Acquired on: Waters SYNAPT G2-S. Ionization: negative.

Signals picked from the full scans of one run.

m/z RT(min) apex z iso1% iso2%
702.783 3.83 4.2e2 - - -
240.871 3.83 4.2e2 - - -
624.867 3.83 4.1e2 - - -
587.856 3.83 4.1e2 - - -
598.850 3.85 7.9e2 - - -
836.796 3.85 5.9e2 - - -
212.979 3.88 1.0e3 - - -
790.816 3.88 8.8e2 - - -
611.809 3.88 5.8e2 - - -
213.964 3.90 9.4e2 - - -
618.825 3.90 8.1e2 - - -
716.812 3.90 7.4e2 - - -
300.902 3.90 5.9e2 - - -
738.799 3.90 5.8e2 - - -
770.769 3.90 4.5e2 - - -
458.880 3.91 8.4e2 - - -
502.891 3.91 6.9e2 - - -
515.894 3.91 5.6e2 - - -
400.907 3.91 5.4e2 - - -
952.357 3.91 4.9e2 - - -
165.903 3.91 4.4e2 - - -
678.793 3.91 4.3e2 - - -
825.307 3.93 1.4e3 - - -
280.966 3.93 9.7e2 - - -
245.895 3.93 6.7e2 - - -
557.789 3.93 5.4e2 - - -
297.900 3.93 5.3e2 - - -
546.831 3.93 5.2e2 - - -
248.903 3.93 5.2e2 - - -
170.944 3.93 5.2e2 - - -
864.820 3.93 4.9e2 - - -
216.944 3.93 4.8e2 - - -
732.783 3.93 4.4e2 - - -
874.771 3.93 4.3e2 - - -
931.379 3.95 6.1e2 - - -
712.832 3.95 5.4e2 - - -
504.862 3.95 4.9e2 - - -
436.876 3.95 4.6e2 - - -
556.879 3.96 5.3e2 - - -
635.010 3.96 4.4e2 - - -
160.040 3.96 4.0e2 - - -
835.798 3.98 8.4e2 2 79 -
300.906 3.98 7.6e2 - - -
754.801 3.98 5.7e2 - - -
425.036 3.98 5.4e2 - - -
184.950 3.98 5.0e2 - - -
760.813 4.00 5.5e2 - - -
452.876 4.00 4.2e2 - - -
160.923 4.00 4.1e2 - - -
696.770 4.00 4.1e2 - - -
824.807 4.02 1.7e3 1 50 -
930.877 4.02 1.0e3 - - -
528.824 4.02 9.6e2 - - -
410.858 4.02 5.7e2 - - -
160.977 4.02 4.8e2 - - -
456.858 4.02 4.3e2 - - -
744.809 4.02 4.0e2 - - -
630.883 4.03 5.5e2 - - -
846.786 4.03 5.5e2 - - -
422.943 4.03 4.5e2 - - -
308.891 4.06 7.1e2 - - -
231.124 4.06 5.7e2 - - -
560.793 4.06 4.6e2 - - -
444.867 4.08 1.5e3 - - -
248.900 4.08 6.7e2 - - -
770.774 4.08 5.7e2 - - -
941.365 4.08 5.6e2 - - -
604.828 4.08 5.2e2 - - -
926.787 4.08 4.7e2 - - -
746.781 4.08 4.1e2 - - -
192.030 4.10 8.5e2 - - -
244.881 4.10 6.4e2 - - -
189.113 4.10 6.2e2 - - -
496.947 4.10 5.3e2 - - -
376.085 4.10 5.1e2 - - -
367.862 4.10 4.9e2 - - -
583.882 4.10 4.9e2 - - -
784.827 4.10 4.8e2 - - -
680.798 4.10 4.8e2 - - -
196.905 4.10 4.4e2 - - -
311.934 4.11 6.8e2 - - -
575.794 4.11 4.9e2 - - -
349.851 4.11 4.8e2 - - -
253.070 4.11 4.1e2 - - -
930.375 4.13 1.4e3 - - -
941.866 4.13 6.7e2 - - -
822.784 4.13 6.5e2 - - -
357.048 4.13 5.7e2 - - -
499.036 4.15 7.2e2 - - -
491.801 4.15 4.8e2 - - -
564.935 4.15 4.1e2 - - -
493.020 4.16 4.7e2 - - -
702.781 4.18 7.2e2 - - -
286.969 4.18 6.1e2 - - -
388.911 4.18 6.0e2 - - -
692.830 4.18 5.5e2 - - -
533.833 4.18 5.3e2 - - -
597.776 4.18 4.8e2 - - -
376.900 4.20 5.6e2 - - -
660.816 4.20 4.2e2 - - -
